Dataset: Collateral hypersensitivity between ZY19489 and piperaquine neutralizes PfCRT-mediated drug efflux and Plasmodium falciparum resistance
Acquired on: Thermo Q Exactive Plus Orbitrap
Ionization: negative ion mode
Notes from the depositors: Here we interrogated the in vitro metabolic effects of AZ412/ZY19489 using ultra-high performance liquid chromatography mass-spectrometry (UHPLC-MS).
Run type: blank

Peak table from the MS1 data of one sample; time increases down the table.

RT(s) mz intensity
970 256.228 3.0e5
974 516.765 6.0e4
975 333.111 2.6e5
975 323.131 1.2e5
975 410.149 8.1e4
975 481.085 6.7e4
975 495.081 6.6e4
975 272.223 5.8e4
975 411.145 1.1e5
979 272.114 3.0e5
982 260.187 1.0e5
982 340.261 8.2e4
985 399.323 2.2e5
985 270.208 2.1e5
985 356.208 1.6e5
985 385.308 1.3e5
985 300.218 1.2e5
987 270.135 1.6e5
987 254.213 1.3e5
987 262.038 3.7e5
987 268.228 1.2e5
987 260.046 7.5e4
987 284.151 7.1e4
988 263.035 2.4e5
988 364.213 2.3e5
988 261.042 2.2e5
988 302.197 2.2e5
988 382.224 1.0e5
988 378.229 9.9e4
988 475.355 8.9e4
988 309.135 6.9e4
988 350.198 6.5e4
988 437.302 6.0e4
988 301.214 5.7e4
988 293.035 5.6e4
989 293.080 2.6e5
989 332.991 5.8e4
990 314.234 5.3e4
990 298.239 1.3e5
990 260.150 8.9e4
